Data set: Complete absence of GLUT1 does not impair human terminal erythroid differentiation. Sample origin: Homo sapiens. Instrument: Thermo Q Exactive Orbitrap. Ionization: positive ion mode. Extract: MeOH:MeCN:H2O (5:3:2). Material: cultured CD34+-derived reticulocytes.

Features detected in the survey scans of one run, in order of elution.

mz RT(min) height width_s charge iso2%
135.945 1.63 2.7e4 43 - -
117.935 1.63 2.6e4 49 - -
156.966 1.63 2.6e4 49 - -
236.938 1.63 2.2e4 38 - -
161.970 1.63 1.9e4 39 - -
89.941 1.63 1.8e4 45 - -
145.930 1.63 1.6e4 40 - -
139.050 1.63 1.4e4 11 - -
108.518 1.63 1.1e4 5 - -
87.506 1.63 1.1e4 5 - -
130.123 1.63 1.1e4 40 - -
157.974 1.63 9.5e3 3 - -
207.005 1.63 8.3e3 3 - -
150.044 1.63 7.9e3 5 - -
79.055 1.63 7.4e3 5 - -
186.956 1.64 1.1e5 47 - -
240.123 1.64 2.8e4 9 - -
163.940 1.64 2.8e4 38 - -
238.107 1.64 2.7e4 8 - -
142.962 1.64 2.3e4 42 - -
145.954 1.64 2.0e4 27 - -
182.118 1.64 1.7e4 6 - -
117.980 1.64 1.3e4 3 - -
242.982 1.64 8.5e3 3 - -
344.058 1.65 3.0e5 3 1 -
304.066 1.65 2.5e5 3 1 -
286.055 1.65 8.5e4 3 - -
276.071 1.65 7.7e4 3 - -
258.061 1.65 4.0e4 3 - -
366.040 1.65 2.9e4 3 - -
212.055 1.65 2.7e4 3 - -
360.033 1.65 1.8e4 3 - -
88.113 1.65 1.7e4 6 - -
375.996 1.65 1.7e4 2 - -
111.008 1.65 1.7e4 4 - -
157.013 1.65 1.0e4 3 - -
217.105 1.66 3.1e5 4 1 -
102.128 1.66 7.9e4 5 - -
240.180 1.66 6.3e4 4 - -
69.046 1.66 3.6e4 61 - -
140.107 1.66 2.0e4 2 - -
242.100 1.66 1.9e5 3 1 -
210.112 1.66 1.1e5 2 - -
206.139 1.66 7.5e4 2 - -
173.078 1.66 5.9e4 2 - -
263.102 1.66 5.7e4 13 - -
233.149 1.66 5.0e4 2 - -
99.014 1.66 4.9e4 6 - -
116.144 1.66 3.6e4 2 - -
199.988 1.66 2.7e4 19 - -
184.097 1.66 2.0e4 7 - -
178.123 1.67 2.9e5 2 - -
247.166 1.67 2.7e5 2 - -
112.112 1.67 2.7e5 4 1 -
485.358 1.67 2.0e5 2 - -
71.074 1.67 8.4e4 4 - -
114.972 1.67 3.2e4 55 - -
208.133 1.67 2.7e4 5 - -
204.220 1.67 2.4e4 3 - -
94.104 1.67 2.1e4 3 - -
295.119 1.67 2.1e4 2 - -
225.205 1.67 1.9e4 2 - -
85.089 1.68 3.0e5 4 - -
116.071 1.68 2.5e5 17 - -
242.175 1.68 2.3e5 2 - -
146.165 1.68 2.2e5 4 1 -
263.935 1.68 2.1e5 1 - -
93.603 1.68 2.0e5 4 - -
232.154 1.68 1.3e5 2 - -
230.140 1.68 7.4e4 2 - -
102.116 1.68 6.3e4 3 - -
162.076 1.68 4.8e4 20 - -
236.128 1.68 4.6e4 2 - -
85.591 1.68 3.3e4 3 - -
89.003 1.68 1.6e4 12 - -
461.012 1.69 1.8e5 1 - -
71.030 1.69 1.1e5 45 - -
131.974 1.69 8.1e4 55 - -
128.019 1.69 6.8e4 22 - -
201.110 1.69 6.4e4 4 - -
83.038 1.69 6.2e4 3 - -
445.138 1.69 5.8e4 2 - -
392.148 1.69 5.1e4 2 - -
202.107 1.69 4.6e4 5 - -
196.097 1.69 4.5e4 1 - -
120.081 1.69 4.5e4 3 - -
122.097 1.69 4.4e4 3 - -
175.097 1.69 4.2e4 4 - -
166.086 1.69 4.1e4 4 - -
231.084 1.69 3.9e4 1 - -
72.082 1.69 3.7e4 5 - -
100.025 1.69 2.5e4 14 - -
79.587 1.69 2.5e4 3 - -
90.009 1.69 2.3e4 2 - -
274.093 1.69 1.5e4 5 - -
247.129 1.69 2.9e5 2 - -
133.086 1.69 2.8e5 2 - -
292.192 1.69 2.4e5 1 - -
343.199 1.69 2.2e5 1 - -
223.488 1.69 2.1e5 2 3 -
